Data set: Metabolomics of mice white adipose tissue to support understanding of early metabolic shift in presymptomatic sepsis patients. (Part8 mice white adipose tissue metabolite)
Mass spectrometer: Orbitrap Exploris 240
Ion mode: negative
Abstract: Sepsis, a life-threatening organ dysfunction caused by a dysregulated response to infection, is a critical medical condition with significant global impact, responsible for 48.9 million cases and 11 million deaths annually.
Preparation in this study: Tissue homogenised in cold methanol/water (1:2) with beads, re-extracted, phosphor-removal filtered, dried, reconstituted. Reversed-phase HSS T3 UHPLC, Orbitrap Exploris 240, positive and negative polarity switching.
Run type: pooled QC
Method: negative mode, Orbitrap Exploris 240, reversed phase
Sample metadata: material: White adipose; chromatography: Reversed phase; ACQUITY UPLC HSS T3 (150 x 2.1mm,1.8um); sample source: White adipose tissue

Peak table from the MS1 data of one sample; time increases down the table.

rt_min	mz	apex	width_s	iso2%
8.68	143.932	4.5e4	18	-
8.68	524.775	4.4e4	16	-
8.68	94.917	3.3e4	7	-
8.69	279.905	1.9e5	39	-
8.69	289.934	1.7e5	56	-
8.69	129.867	1.5e5	55	-
8.69	99.926	1.1e5	7	-
8.69	458.161	1.1e5	3	-
8.69	448.132	1.1e5	3	-
8.69	175.910	9.3e4	30	-
8.69	209.834	8.8e4	55	-
8.69	190.888	8.6e4	60	-
8.69	122.894	8.0e4	55	-
8.69	134.895	5.4e4	12	-
8.69	165.844	4.6e4	29	-
8.69	121.905	4.6e4	38	-
8.69	410.812	4.5e4	37	-
8.69	83.931	4.2e4	12	-
8.69	183.856	4.1e4	7	-
8.69	171.879	3.7e4	55	-
8.69	158.939	3.6e4	16	-
8.69	147.947	3.1e4	5	-
8.69	407.879	3.1e4	7	-
8.69	498.785	3.1e4	11	-
8.70	123.902	1.9e5	57	-
8.70	143.935	1.2e5	49	-
8.70	159.897	1.2e5	47	-
8.70	293.885	9.0e4	39	-
8.70	466.816	8.7e4	41	-
8.70	242.887	6.8e4	47	-
8.70	511.793	6.2e4	15	-
8.70	161.894	6.1e4	42	-
8.70	656.715	5.8e4	9	-
8.70	525.808	5.2e4	51	-
8.71	91.912	1.2e5	56	-
8.71	494.790	7.7e4	64	-
8.71	190.933	6.8e4	41	-
8.71	102.934	6.1e4	4	-
8.71	534.781	4.8e4	28	-
8.71	186.888	4.7e4	59	-
8.71	159.893	4.4e4	4	-
8.71	294.869	3.9e4	64	-
8.71	295.882	3.9e4	8	-
8.71	237.931	3.9e4	22	-
8.71	302.874	3.5e4	14	-
8.71	511.828	3.5e4	7	-
8.71	276.874	3.2e4	10	-
8.73	534.805	1.5e5	60	-
8.73	792.690	9.2e4	63	-
8.73	327.831	6.3e4	11	-
8.73	207.976	5.7e4	45	-
8.73	224.909	4.5e4	60	-
8.74	602.792	1.0e5	54	-
8.74	470.838	8.9e4	76	-
8.74	114.918	8.6e4	55	-
8.74	271.929	7.1e4	64	-
8.74	237.873	5.3e4	28	-
8.74	604.792	4.2e4	60	-
8.74	325.907	4.2e4	74	-
8.74	260.917	4.1e4	6	-
8.74	517.779	3.9e4	63	-
8.74	738.767	3.9e4	14	-
8.74	392.894	3.4e4	9	-
8.74	630.764	3.2e4	9	-
8.74	133.904	3.1e4	40	-
8.75	670.780	7.0e4	57	-
8.75	187.889	6.5e4	42	-
8.75	622.707	6.3e4	35	-
8.75	353.849	6.0e4	5	-
8.75	556.764	5.1e4	25	-
8.75	342.854	3.9e4	74	-
8.75	256.867	3.9e4	41	-
8.75	403.849	3.7e4	10	-
8.75	214.880	3.7e4	13	-
8.76	98.907	6.0e4	52	-
8.77	533.774	7.9e4	64	-
8.77	210.884	7.4e4	56	-
8.77	147.942	3.2e4	4	-
8.78	388.155	8.9e4	3	-
8.78	102.933	7.7e4	5	-
8.78	145.942	7.3e4	88	-
8.79	527.276	1.8e5	5	-
8.79	703.166	1.5e5	5	-
8.79	761.198	1.3e5	5	-
8.79	580.222	1.2e5	5	-
8.79	572.147	1.0e5	4	-
8.79	615.194	8.1e4	5	-
8.79	455.313	7.9e4	4	-
8.80	555.196	1.8e5	5	-
8.80	551.197	1.8e5	5	-
8.80	203.087	1.5e5	4	-
8.80	376.891	1.5e5	8	-
8.80	833.540	1.5e5	3	-
8.80	560.183	1.2e5	5	-
8.80	229.937	1.2e5	5	-
8.80	93.957	1.2e5	3	-
8.80	203.074	1.2e5	4	-
8.80	143.952	1.2e5	6	-
8.80	185.947	1.1e5	6	-
8.80	751.513	1.1e5	3	-
8.80	353.200	1.0e5	3	-
8.80	569.306	1.0e5	4	-
8.80	687.194	9.9e4	5	-
8.80	669.162	9.9e4	3	-
8.80	102.828	9.8e4	3	-
8.80	555.239	9.7e4	4	-
8.80	231.939	7.7e4	3	-
8.80	737.150	7.6e4	4	-
8.80	186.934	7.0e4	7	-
8.80	118.993	6.8e4	7	-
8.80	755.180	6.0e4	5	-
8.80	104.929	5.1e4	30	-
8.81	609.251	1.9e5	5	-
8.81	620.222	1.9e5	5	-
8.81	554.197	1.9e5	4	-
8.81	565.239	1.7e5	4	-
8.81	469.264	1.6e5	5	-
8.81	677.461	1.6e5	3	-
8.81	494.228	1.6e5	4	-
8.81	556.198	1.4e5	4	-
8.81	709.466	1.3e5	3	-
8.81	710.470	1.0e5	3	-
8.81	936.518	1.0e5	3	-
8.81	495.267	9.7e4	4	-
8.81	574.145	7.7e4	4	-
8.81	293.179	7.3e4	5	-
8.81	509.236	7.3e4	4	-
8.81	248.922	6.5e4	9	-
8.81	131.944	6.2e4	6	-
8.81	573.219	5.5e4	5	-
8.81	189.940	5.4e4	9	-
8.82	530.204	1.3e5	3	-
8.82	715.200	1.2e5	5	-
8.82	157.931	1.1e5	7	-
8.82	945.523	1.0e5	3	-
8.82	907.571	1.0e5	3	-
8.82	561.232	1.0e5	4	-
8.82	217.953	9.9e4	7	-
8.82	611.156	8.8e4	5	-
8.82	726.151	8.7e4	5	-
8.82	562.182	8.2e4	4	-
8.82	683.255	8.0e4	6	-
8.82	629.219	7.8e4	5	-
8.82	649.131	6.2e4	5	-
8.82	574.225	6.0e4	4	-
8.82	126.905	5.6e4	7	-
8.82	175.942	5.4e4	9	-
8.82	671.218	4.6e4	4	-
8.83	725.148	1.9e5	5	-
8.83	647.206	1.5e5	5	-
8.83	455.188	1.3e5	5	-
8.83	793.136	1.2e5	5	-
8.83	692.202	1.1e5	2	-
8.83	570.211	1.1e5	6	-
8.83	393.250	9.8e4	3	-
8.83	677.238	8.8e4	6	-
8.83	442.167	6.9e4	6	-
8.85	569.206	1.7e5	2	-
8.85	255.929	1.6e5	8	-
8.85	384.161	1.3e5	3	-
8.85	300.920	1.1e5	9	-
8.85	323.169	3.4e4	5	-
8.86	436.132	1.1e5	3	-
8.86	394.152	1.0e5	3	-
8.86	241.914	4.2e4	10	-
8.86	380.922	4.1e4	18	-
8.86	147.947	3.6e4	3	-
8.87	377.162	1.1e5	3	-
8.87	445.149	9.3e4	3	-
8.87	133.906	9.1e4	3	-
8.87	219.951	8.9e4	14	-
8.87	102.934	6.4e4	5	-
8.88	544.819	3.7e4	12	-
8.89	121.923	3.5e4	8	-
8.89	394.817	3.4e4	45	-
8.89	624.708	3.4e4	16	-
8.89	233.890	3.3e4	11	-
8.90	223.901	9.0e4	15	-
8.90	212.921	3.9e4	10	-
8.90	477.779	3.2e4	4	-
8.90	199.900	3.1e4	3	-
8.90	87.925	3.0e4	5	-
8.91	486.786	4.4e4	70	-
8.91	654.805	3.3e4	11	-
8.91	89.941	3.2e4	9	-
8.92	483.791	3.4e4	11	-
8.92	324.908	3.3e4	18	-
8.92	519.779	3.1e4	10	-
8.93	530.025	1.6e5	3	-
8.93	600.007	1.3e5	3	-
8.93	513.960	1.3e5	3	-
8.93	511.962	1.1e5	3	-
8.93	518.041	1.0e5	3	-
8.93	503.067	7.7e4	3	-
8.93	519.996	6.9e4	3	-
8.93	200.859	5.8e4	3	-
8.93	534.968	5.0e4	3	-
8.93	573.789	3.8e4	15	-
8.93	410.812	3.8e4	9	-
8.93	141.913	3.5e4	11	-
